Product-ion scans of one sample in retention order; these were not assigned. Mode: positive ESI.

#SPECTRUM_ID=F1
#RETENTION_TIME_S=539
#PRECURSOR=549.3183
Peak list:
395.223	11
421.233	14
447.174	18
461.196	33
462.195	11
475.214	10
476.218	100
477.215	30
477.259	18
488.222	11
489.223	9
493.259	9
503.245	49
504.244	21
521.256	30
522.249	26
534.223	11
547.332	11
$$$$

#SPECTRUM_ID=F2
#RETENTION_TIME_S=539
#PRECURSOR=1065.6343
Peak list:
208.040	2
226.948	6
292.943	2
303.119	3
328.187	2
350.891	2
375.009	2
422.846	2
483.295	2
503.822	2
515.237	5
516.242	3
531.912	2
533.253	100
534.253	36
535.267	13
536.271	5
859.928	2
$$$$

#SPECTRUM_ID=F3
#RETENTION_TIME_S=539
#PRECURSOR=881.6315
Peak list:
97.064	39
309.168	66
338.096	42
391.035	40
413.224	36
477.359	36
493.273	38
537.220	66
538.224	41
555.237	100
560.397	40
595.348	59
596.335	39
624.917	41
697.369	41
698.372	57
779.453	55
879.600	38
$$$$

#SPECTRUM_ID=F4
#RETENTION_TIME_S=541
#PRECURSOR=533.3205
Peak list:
420.186	12
434.241	21
435.254	25
447.219	28
459.251	11
461.227	12
471.253	24
488.228	11
489.240	15
500.216	35
501.219	15
505.258	12
507.274	42
508.280	20
515.243	100
516.249	61
517.249	15
531.233	28
$$$$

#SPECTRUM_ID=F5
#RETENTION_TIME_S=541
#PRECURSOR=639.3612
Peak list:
138.033	13
166.057	15
334.323	13
353.305	15
465.227	30
480.254	16
481.247	18
503.240	15
544.253	17
559.257	15
565.160	13
565.243	100
566.247	73
567.255	14
587.227	14
637.259	22
637.305	14
637.395	14
$$$$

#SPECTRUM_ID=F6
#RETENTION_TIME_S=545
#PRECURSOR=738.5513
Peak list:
128.954	94
165.117	84
173.140	98
225.082	92
226.953	92
295.261	90
311.159	90
313.265	100
335.157	90
357.163	90
385.265	88
401.108	86
471.339	88
486.122	88
581.123	90
600.379	88
616.885	90
646.115	86
$$$$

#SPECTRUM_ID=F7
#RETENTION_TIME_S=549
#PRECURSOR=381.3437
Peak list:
107.964	34
109.100	100
123.072	33
127.109	55
147.114	35
161.130	34
171.031	36
171.117	37
182.094	39
182.164	39
201.169	39
245.226	32
303.190	34
322.195	36
361.289	40
365.318	76
365.369	33
366.322	64
$$$$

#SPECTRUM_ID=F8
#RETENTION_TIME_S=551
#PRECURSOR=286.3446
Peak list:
53.919	5
98.091	4
116.106	5
143.085	4
220.934	4
235.111	4
240.973	4
247.282	4
268.257	4
268.293	4
284.292	100
$$$$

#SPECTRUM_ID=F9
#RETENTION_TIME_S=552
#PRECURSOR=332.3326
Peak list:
135.082	85
146.074	81
171.133	72
187.135	96
194.933	70
199.145	70
200.014	70
206.091	74
239.241	75
251.200	75
267.208	79
284.182	100
285.210	75
287.925	72
289.145	85
313.309	81
316.194	81
323.959	72
$$$$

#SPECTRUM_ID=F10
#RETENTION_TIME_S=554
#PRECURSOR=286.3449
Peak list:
95.083	8
109.065	7
116.109	7
130.123	8
172.176	9
178.226	8
186.121	7
217.182	7
219.137	7
219.204	7
220.949	7
234.142	6
236.141	7
238.271	6
244.175	7
259.199	6
284.229	6
284.294	100
$$$$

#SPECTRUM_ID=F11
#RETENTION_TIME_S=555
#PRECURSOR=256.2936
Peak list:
138.968	75
149.140	88
154.993	73
161.031	80
170.187	76
171.855	71
203.892	84
213.171	78
214.994	75
223.135	73
238.265	100
253.987	76
254.171	69
$$$$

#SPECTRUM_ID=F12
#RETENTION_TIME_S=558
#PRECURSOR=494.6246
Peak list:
91.049	36
135.119	35
158.969	41
171.120	51
204.016	46
220.929	41
226.949	100
252.842	39
285.159	39
288.922	50
331.249	42
380.111	53
397.355	50
424.886	44
432.296	38
457.377	44
474.409	39
491.319	89
$$$$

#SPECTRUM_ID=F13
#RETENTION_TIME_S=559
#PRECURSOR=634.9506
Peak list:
226.954	20
422.244	19
430.908	25
450.279	23
466.230	49
498.888	20
503.245	29
507.270	40
508.293	26
535.264	39
552.269	100
553.282	31
579.251	76
580.256	57
593.280	25
595.283	24
621.263	91
633.420	49
$$$$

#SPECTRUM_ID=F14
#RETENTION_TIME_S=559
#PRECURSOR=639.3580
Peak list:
421.235	25
451.210	36
452.214	20
465.228	28
466.236	23
492.210	19
503.242	43
504.240	17
507.273	32
508.281	26
535.268	62
536.271	29
552.273	100
553.277	37
561.244	16
579.260	38
580.263	20
621.275	20
$$$$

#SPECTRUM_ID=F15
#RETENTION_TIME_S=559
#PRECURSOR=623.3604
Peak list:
421.234	34
489.235	27
503.242	45
515.236	22
535.225	22
535.266	43
545.253	100
546.255	67
549.248	25
563.261	49
564.272	59
565.268	32
573.244	46
574.251	39
605.274	61
606.286	24
621.266	23
621.416	24
$$$$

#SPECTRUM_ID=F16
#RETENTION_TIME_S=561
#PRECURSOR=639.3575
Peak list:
422.242	36
451.214	36
465.227	36
466.231	40
492.214	34
503.242	37
507.275	47
508.277	30
535.266	70
536.271	45
537.250	34
551.272	28
552.272	100
553.274	35
562.254	29
579.261	67
580.269	37
621.270	26
$$$$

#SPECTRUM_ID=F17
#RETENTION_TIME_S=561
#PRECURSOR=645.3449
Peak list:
116.049	27
143.080	28
253.106	26
271.029	28
283.241	28
313.264	32
332.295	27
499.209	34
505.194	30
521.185	28
585.237	37
586.244	52
587.262	29
595.228	39
613.247	100
641.287	30
642.295	54
643.267	33
$$$$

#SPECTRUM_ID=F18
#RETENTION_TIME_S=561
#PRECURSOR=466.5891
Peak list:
142.080	86
158.967	86
169.111	79
171.003	91
184.901	80
194.969	100
214.259	75
248.188	86
275.097	91
283.760	77
317.271	77
322.064	89
339.351	86
401.218	75
424.250	88
427.194	80
447.162	82
460.273	95
$$$$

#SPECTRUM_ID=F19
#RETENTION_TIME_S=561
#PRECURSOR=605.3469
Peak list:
163.107	20
230.926	19
293.095	24
303.153	20
409.258	19
413.918	20
415.673	20
473.229	24
505.225	20
506.253	27
531.236	71
533.253	100
534.271	35
548.257	22
556.719	23
580.263	24
603.401	57
603.762	21
$$$$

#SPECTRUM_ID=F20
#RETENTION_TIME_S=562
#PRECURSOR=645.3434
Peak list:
214.119	48
226.950	100
280.281	56
332.232	50
337.110	50
483.201	62
483.233	50
501.314	50
537.232	51
537.785	56
561.293	51
585.242	90
613.240	70
614.240	52
627.261	60
642.296	93
643.247	58
643.325	66
$$$$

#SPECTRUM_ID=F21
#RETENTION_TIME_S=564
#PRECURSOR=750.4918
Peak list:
240.060	10
283.154	10
302.221	11
312.240	10
331.196	12
349.166	10
385.226	13
443.299	10
477.402	10
612.251	10
628.480	10
709.378	100
710.382	30
711.380	64
712.365	14
712.407	11
746.847	12
747.236	12
$$$$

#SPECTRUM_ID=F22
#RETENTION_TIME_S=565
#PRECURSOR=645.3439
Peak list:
482.208	12
508.189	16
537.225	36
538.230	31
539.214	27
547.269	12
569.251	26
570.255	26
585.245	100
586.252	55
587.260	18
601.271	19
602.281	17
605.270	27
613.239	45
614.249	55
627.258	57
628.261	30
$$$$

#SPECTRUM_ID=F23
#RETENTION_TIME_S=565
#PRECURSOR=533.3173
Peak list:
175.114	35
271.095	38
281.269	33
395.230	35
395.313	38
432.227	36
442.089	35
447.226	44
460.215	43
461.270	64
485.828	34
489.264	46
505.209	45
505.257	100
515.251	50
518.246	34
519.240	36
530.216	34
$$$$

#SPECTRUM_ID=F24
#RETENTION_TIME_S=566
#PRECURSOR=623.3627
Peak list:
422.244	4
459.217	6
477.226	4
485.232	5
486.206	6
503.243	8
513.228	4
535.270	9
536.271	4
545.256	100
546.258	35
547.260	8
564.271	9
565.276	4
573.249	39
574.252	14
605.276	45
606.278	17
$$$$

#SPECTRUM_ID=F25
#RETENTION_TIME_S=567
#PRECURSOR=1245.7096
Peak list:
545.251	4
605.274	11
606.279	5
607.283	2
623.285	100
624.288	44
625.291	11
645.262	2
$$$$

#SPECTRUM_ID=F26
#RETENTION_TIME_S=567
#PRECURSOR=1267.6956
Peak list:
645.266	100
646.270	36
647.274	13
648.275	2
$$$$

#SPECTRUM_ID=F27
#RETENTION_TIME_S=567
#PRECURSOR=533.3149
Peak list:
151.069	37
226.954	38
262.256	35
273.184	37
444.872	33
489.253	36
496.244	35
500.224	38
501.962	34
504.209	76
505.249	100
506.259	81
515.241	74
516.243	43
529.822	36
531.188	43
531.330	41
531.379	38
$$$$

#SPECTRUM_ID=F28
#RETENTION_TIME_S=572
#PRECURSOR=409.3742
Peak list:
105.070	92
108.041	71
156.098	71
170.065	79
197.135	72
201.125	77
273.947	77
311.235	80
313.225	75
321.201	74
350.227	72
364.306	72
371.158	93
394.134	89
405.155	71
406.328	100
407.255	72
407.349	97
$$$$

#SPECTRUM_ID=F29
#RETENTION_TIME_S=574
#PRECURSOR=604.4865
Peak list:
117.068	78
129.988	85
135.078	72
149.094	77
176.034	90
181.093	90
200.954	75
265.191	77
291.192	75
346.243	75
368.857	73
371.158	88
387.295	100
458.220	73
499.354	75
545.332	80
556.745	92
601.411	78
$$$$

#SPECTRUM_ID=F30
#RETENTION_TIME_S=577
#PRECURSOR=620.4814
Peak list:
155.115	17
215.118	11
263.126	13
301.206	13
305.066	12
309.105	14
400.913	12
432.829	12
535.266	15
543.799	12
545.254	100
546.256	21
554.301	13
564.275	21
573.254	32
591.247	17
605.275	78
606.272	44
$$$$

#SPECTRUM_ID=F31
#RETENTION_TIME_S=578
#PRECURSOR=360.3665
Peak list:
75.876	27
103.049	28
105.070	97
122.097	74
142.950	34
149.029	29
158.958	60
163.034	27
226.947	100
236.219	28
246.196	34
247.018	32
256.260	28
310.730	38
323.184	31
329.136	38
358.316	50
358.365	38
$$$$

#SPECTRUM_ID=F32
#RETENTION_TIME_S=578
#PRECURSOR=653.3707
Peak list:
450.263	35
465.227	77
466.230	43
503.241	65
504.246	54
507.271	82
523.220	40
535.259	99
537.255	52
551.263	42
552.269	100
553.270	78
561.235	40
579.258	57
580.262	44
620.907	37
636.287	33
650.901	43
$$$$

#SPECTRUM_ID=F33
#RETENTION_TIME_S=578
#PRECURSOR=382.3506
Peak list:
109.099	69
147.106	68
213.189	75
231.057	100
233.033	92
239.232	78
304.260	59
305.111	83
307.211	71
340.178	73
367.337	69
379.330	69
379.722	71
380.333	47
$$$$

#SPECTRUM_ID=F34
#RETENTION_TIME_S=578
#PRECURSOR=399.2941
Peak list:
133.099	55
142.076	58
155.085	53
201.157	68
219.061	53
229.088	61
268.012	53
282.328	67
343.176	59
357.136	56
367.310	59
397.184	59
397.219	56
397.325	100
397.454	42
$$$$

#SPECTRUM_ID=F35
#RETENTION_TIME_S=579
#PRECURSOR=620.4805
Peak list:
164.815	19
340.347	20
348.795	21
503.252	18
535.287	26
545.253	100
546.260	45
564.271	27
569.814	18
573.253	36
574.243	36
587.346	19
591.257	34
593.752	18
605.271	49
606.273	24
608.286	21
618.407	18
$$$$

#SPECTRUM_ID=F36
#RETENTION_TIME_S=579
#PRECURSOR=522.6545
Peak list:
113.129	43
171.139	55
184.883	50
196.976	42
225.082	50
270.310	45
289.174	43
320.858	100
432.953	53
441.363	43
448.866	48
456.853	44
479.341	96
504.275	46
520.350	48
520.414	45
520.580	85
520.815	45
$$$$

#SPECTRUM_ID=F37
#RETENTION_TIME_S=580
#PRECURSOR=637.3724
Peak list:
226.953	43
430.907	31
459.203	22
487.207	19
489.230	20
503.245	44
505.221	24
535.271	20
545.246	100
546.245	35
561.272	21
565.274	22
573.246	19
591.250	23
605.286	18
619.295	24
635.305	25
635.455	20
$$$$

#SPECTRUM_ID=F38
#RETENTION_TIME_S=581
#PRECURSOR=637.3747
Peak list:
158.964	78
226.950	46
263.119	35
362.928	40
430.908	66
475.219	31
476.214	36
477.230	36
503.238	49
505.206	29
517.214	30
545.254	83
546.260	45
565.278	100
573.253	59
574.250	73
619.300	37
620.289	31
$$$$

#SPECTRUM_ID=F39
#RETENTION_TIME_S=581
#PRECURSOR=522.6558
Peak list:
173.100	78
185.888	78
189.057	79
221.036	85
269.137	79
281.216	72
313.261	69
315.099	81
319.143	72
320.866	97
388.853	71
389.860	76
397.723	86
489.243	100
519.312	74
519.353	91
519.395	81
520.582	83
$$$$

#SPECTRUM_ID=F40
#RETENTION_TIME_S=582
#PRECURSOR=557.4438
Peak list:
159.963	48
173.110	54
209.089	47
226.948	54
233.176	51
251.167	52
288.927	58
355.334	49
356.900	100
390.277	58
443.116	46
455.314	47
505.509	66
511.802	56
514.241	54
537.330	65
553.870	48
555.857	51
$$$$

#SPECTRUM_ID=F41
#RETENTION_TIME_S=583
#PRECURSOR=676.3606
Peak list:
200.951	26
226.947	21
485.346	18
501.230	19
514.235	19
529.254	33
530.260	22
531.240	21
549.285	34
565.277	34
566.290	29
573.245	18
583.229	25
585.234	46
586.245	37
587.259	100
588.263	50
643.240	35
$$$$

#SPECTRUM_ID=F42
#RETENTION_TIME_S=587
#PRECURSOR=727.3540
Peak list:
537.222	8
570.275	6
585.244	21
586.259	8
607.228	31
608.242	15
613.241	11
621.249	19
622.245	10
627.252	9
637.256	7
641.296	9
652.259	9
659.282	100
660.289	39
661.293	14
681.270	36
682.279	15
$$$$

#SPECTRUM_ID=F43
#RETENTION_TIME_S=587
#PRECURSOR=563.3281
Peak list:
245.155	5
255.218	4
362.915	4
394.252	4
400.190	5
473.388	4
486.231	4
488.221	7
489.209	4
503.247	100
503.670	5
504.247	23
505.252	11
521.313	4
531.242	17
532.242	6
561.250	6
561.496	4
$$$$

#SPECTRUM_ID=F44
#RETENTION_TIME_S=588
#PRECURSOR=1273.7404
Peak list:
545.262	3
619.292	16
620.296	8
637.303	100
638.306	49
639.308	12
640.308	2
$$$$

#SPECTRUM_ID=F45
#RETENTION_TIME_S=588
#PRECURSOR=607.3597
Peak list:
431.187	12
434.248	9
446.214	7
448.227	8
460.227	10
461.234	18
462.244	10
475.254	8
492.255	9
493.248	7
505.224	8
519.239	7
547.269	100
548.272	64
550.279	7
575.264	9
579.252	6
579.295	8
$$$$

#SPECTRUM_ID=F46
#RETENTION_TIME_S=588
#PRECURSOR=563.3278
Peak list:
149.134	11
293.922	12
362.935	15
410.345	10
466.562	11
474.226	12
479.252	12
480.246	10
488.223	11
488.299	10
489.220	11
490.249	10
493.265	11
503.249	100
503.319	17
504.247	52
505.253	17
531.234	12
$$$$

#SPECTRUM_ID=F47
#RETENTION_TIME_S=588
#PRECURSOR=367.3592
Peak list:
135.118	91
159.079	74
223.143	74
233.225	58
249.285	66
287.074	80
299.204	55
302.217	100
304.088	68
309.242	60
311.251	54
325.310	75
337.348	57
341.116	80
346.040	63
365.133	48
365.202	48
365.259	72
$$$$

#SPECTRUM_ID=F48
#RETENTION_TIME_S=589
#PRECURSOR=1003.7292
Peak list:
105.069	3
235.129	3
585.254	4
599.251	4
602.266	2
613.248	5
614.242	3
622.249	2
628.259	3
629.212	4
629.273	5
641.268	3
659.102	3
659.284	100
660.287	65
660.392	3
661.290	22
662.291	4
$$$$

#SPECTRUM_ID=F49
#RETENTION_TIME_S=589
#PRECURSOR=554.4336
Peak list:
107.087	56
119.082	50
167.071	59
173.153	47
216.926	48
218.035	47
281.210	47
351.150	50
417.252	55
472.331	57
523.267	49
524.274	50
536.401	56
551.372	52
551.518	48
551.842	56
551.883	100
552.046	69
$$$$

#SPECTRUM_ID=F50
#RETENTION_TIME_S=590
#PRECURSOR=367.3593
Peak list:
95.083	82
155.100	98
158.968	100
161.063	86
184.886	71
211.066	88
252.870	71
253.259	78
284.043	69
297.265	94
301.217	73
313.212	73
355.961	92
365.144	84
$$$$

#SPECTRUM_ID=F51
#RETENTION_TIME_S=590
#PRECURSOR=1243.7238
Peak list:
505.864	6
573.232	6
605.130	7
607.289	100
608.291	27
609.291	21
610.285	12
619.285	16
620.285	11
631.270	5
636.304	9
637.302	48
638.302	32
639.304	13
640.311	6
659.268	9
881.480	6
1071.116	6
$$$$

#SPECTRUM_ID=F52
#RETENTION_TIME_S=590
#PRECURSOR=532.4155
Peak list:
152.064	47
188.102	60
226.953	50
255.898	46
277.139	43
305.207	59
318.788	71
363.935	47
377.198	47
435.201	50
444.232	57
500.221	44
503.235	49
521.866	56
522.238	49
522.387	47
530.305	47
530.371	100
$$$$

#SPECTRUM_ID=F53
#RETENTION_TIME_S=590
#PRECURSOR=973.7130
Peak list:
124.844	9
155.110	8
188.107	9
226.951	21
362.926	17
628.907	9
629.276	100
630.276	65
631.278	17
659.279	10
706.449	10
906.914	9
909.590	9
913.062	9
969.567	12
970.610	11
971.569	11
971.622	9
$$$$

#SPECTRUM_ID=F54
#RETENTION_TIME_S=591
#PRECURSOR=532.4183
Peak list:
158.964	65
196.971	58
226.957	51
240.913	52
255.055	64
277.183	61
314.242	59
316.798	60
319.133	75
367.315	55
453.790	100
464.762	55
495.843	59
496.330	51
521.362	99
521.852	57
529.887	55
530.773	69
$$$$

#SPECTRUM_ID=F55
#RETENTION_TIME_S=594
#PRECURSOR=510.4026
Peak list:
164.062	10
185.138	11
188.099	13
210.115	11
329.252	9
373.215	11
375.697	11
399.270	10
428.287	15
442.862	10
471.786	10
493.303	11
499.346	10
499.857	9
500.342	11
507.311	9
508.338	13
508.581	100
$$$$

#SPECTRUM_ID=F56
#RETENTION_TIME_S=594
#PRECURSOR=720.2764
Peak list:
226.952	74
277.180	56
353.170	54
535.267	78
538.204	63
546.108	60
589.136	53
637.371	53
646.152	91
647.159	100
648.157	96
660.175	76
661.171	70
673.167	68
675.154	62
690.162	62
717.451	73
718.486	94
$$$$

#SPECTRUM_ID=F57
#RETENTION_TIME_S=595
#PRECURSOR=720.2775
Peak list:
226.949	68
325.180	45
362.934	59
413.283	50
430.912	48
465.350	53
486.391	48
489.380	47
556.858	50
646.163	57
649.496	45
660.174	50
674.155	61
676.162	100
688.171	54
716.535	50
717.345	46
717.487	71
$$$$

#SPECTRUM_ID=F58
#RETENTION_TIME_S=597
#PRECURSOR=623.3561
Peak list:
111.087	16
152.115	16
219.093	17
291.194	16
312.040	17
340.352	17
367.268	18
476.251	17
486.191	21
487.196	16
545.256	100
546.256	26
547.267	25
573.240	35
574.253	23
605.271	46
621.291	24
621.419	26
$$$$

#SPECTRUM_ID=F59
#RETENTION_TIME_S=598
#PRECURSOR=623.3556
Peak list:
289.185	21
420.893	30
427.356	21
459.216	21
460.229	21
520.792	21
531.234	21
535.274	20
545.255	100
546.256	61
573.257	38
574.268	27
577.288	26
578.302	20
596.177	25
605.278	29
610.679	21
620.386	28
$$$$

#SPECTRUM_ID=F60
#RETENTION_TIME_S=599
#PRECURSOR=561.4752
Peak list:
134.063	80
184.889	72
225.064	74
226.948	85
245.109	72
249.156	75
288.919	77
339.279	66
363.928	71
381.332	100
382.298	72
395.211	67
408.440	69
480.257	85
527.335	69
547.277	69
559.417	80
559.891	72
$$$$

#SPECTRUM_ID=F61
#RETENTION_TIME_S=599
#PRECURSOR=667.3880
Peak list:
226.950	32
421.233	24
422.243	29
451.212	30
465.238	41
492.212	28
503.245	27
504.246	25
522.290	32
549.282	58
550.293	34
551.273	24
566.285	100
567.294	26
568.286	31
576.272	30
593.277	29
649.298	40
$$$$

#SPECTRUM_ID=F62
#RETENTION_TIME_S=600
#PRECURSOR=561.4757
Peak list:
114.929	49
121.103	60
217.084	48
226.065	54
248.211	49
292.195	59
379.281	48
381.320	52
390.828	54
411.272	56
424.908	50
483.131	51
494.350	49
502.271	59
524.898	68
559.378	100
559.393	79
559.501	54
$$$$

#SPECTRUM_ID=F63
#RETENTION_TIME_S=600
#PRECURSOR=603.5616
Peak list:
214.092	11
225.094	10
275.165	11
460.218	14
461.233	39
473.273	12
474.231	14
477.216	10
491.280	11
505.224	13
515.256	13
519.248	14
519.280	16
547.270	100
548.277	29
575.260	13
579.296	13
580.281	12
$$$$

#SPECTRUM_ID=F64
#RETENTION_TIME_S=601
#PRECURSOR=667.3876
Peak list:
226.955	21
465.228	35
479.242	34
503.246	40
522.298	17
549.279	47
550.291	29
551.262	24
562.253	29
565.276	49
566.287	100
567.288	40
593.269	31
594.278	22
649.300	26
650.301	21
664.420	35
665.423	48
$$$$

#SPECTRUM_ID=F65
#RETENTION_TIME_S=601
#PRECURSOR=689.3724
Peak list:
170.055	25
231.093	25
283.111	25
501.208	32
566.273	28
573.249	27
573.287	39
583.236	35
584.233	51
585.245	25
587.261	100
588.263	45
589.270	54
601.276	29
615.268	27
671.292	26
685.440	32
686.432	58
$$$$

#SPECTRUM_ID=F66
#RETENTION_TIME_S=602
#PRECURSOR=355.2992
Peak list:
69.067	82
111.114	71
125.134	79
149.097	66
153.168	71
155.178	73
158.059	74
167.187	100
181.196	84
195.214	89
227.138	74
243.847	68
269.294	68
277.133	71
278.164	86
288.914	81
300.275	81
317.322	71
$$$$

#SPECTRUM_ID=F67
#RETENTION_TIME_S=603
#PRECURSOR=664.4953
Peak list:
158.960	38
376.194	42
429.243	44
430.910	40
449.287	39
507.273	54
549.289	46
551.259	79
551.292	60
562.257	58
563.254	39
565.270	59
566.292	100
567.288	82
575.263	42
579.277	81
580.304	88
581.305	40
$$$$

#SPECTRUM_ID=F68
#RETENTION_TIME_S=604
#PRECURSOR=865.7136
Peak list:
226.951	100
271.123	56
301.176	67
337.226	68
362.922	74
366.903	57
388.863	63
453.919	58
459.845	58
522.320	71
522.591	65
526.157	63
548.469	57
663.416	57
732.870	58
795.515	60
862.451	60
863.539	57
$$$$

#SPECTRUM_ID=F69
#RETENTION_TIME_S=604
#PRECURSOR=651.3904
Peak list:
362.930	39
391.206	32
422.245	55
474.235	37
515.233	46
549.278	61
550.289	38
559.265	100
560.273	72
578.291	39
579.290	48
587.274	61
588.251	40
615.430	33
633.306	65
648.178	37
648.449	40
649.457	39
$$$$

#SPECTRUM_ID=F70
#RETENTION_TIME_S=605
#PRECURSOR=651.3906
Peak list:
459.218	15
473.233	20
485.229	13
503.247	25
504.248	14
515.239	15
517.229	15
531.234	13
549.284	31
550.293	14
559.268	100
560.272	70
561.279	29
587.262	44
588.261	14
606.287	14
633.307	54
634.308	23
$$$$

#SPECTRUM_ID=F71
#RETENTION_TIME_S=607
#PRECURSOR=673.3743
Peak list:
211.123	20
265.960	35
273.149	19
421.327	19
537.225	54
583.266	29
584.274	35
599.262	100
600.272	54
601.267	53
614.725	19
623.644	22
627.256	70
628.259	46
629.267	43
655.301	46
656.289	32
669.955	22
$$$$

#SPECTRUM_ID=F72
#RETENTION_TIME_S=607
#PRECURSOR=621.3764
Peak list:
405.270	37
434.253	17
447.207	21
460.218	18
461.238	20
462.233	25
519.250	20
519.275	18
545.251	60
547.271	100
548.272	51
549.289	58
550.294	19
551.301	22
573.250	22
605.270	19
619.287	16
619.448	19
$$$$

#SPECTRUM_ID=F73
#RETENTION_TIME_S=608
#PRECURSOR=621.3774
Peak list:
405.258	20
447.217	14
460.221	29
461.235	18
462.240	12
507.266	9
515.253	13
519.231	16
545.258	25
547.271	100
548.278	27
549.284	45
550.283	16
561.283	32
589.290	13
605.287	12
618.447	9
619.444	17
$$$$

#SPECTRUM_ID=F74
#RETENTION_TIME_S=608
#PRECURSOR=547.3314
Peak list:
460.257	26
461.193	35
473.193	85
474.200	39
475.213	34
476.218	100
487.215	30
487.245	47
488.240	20
489.232	28
490.230	22
504.253	45
515.237	32
516.252	25
517.257	36
518.253	23
519.272	55
532.242	49
$$$$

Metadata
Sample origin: Cyanobacteria
Instrument: maXis
Preparation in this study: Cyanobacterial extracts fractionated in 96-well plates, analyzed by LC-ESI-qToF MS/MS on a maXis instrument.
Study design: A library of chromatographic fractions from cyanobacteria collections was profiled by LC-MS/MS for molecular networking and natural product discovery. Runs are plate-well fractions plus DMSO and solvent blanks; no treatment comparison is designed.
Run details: method: LC-ESI-qToF MS/MS, maXis
Study: Cyanobacteria
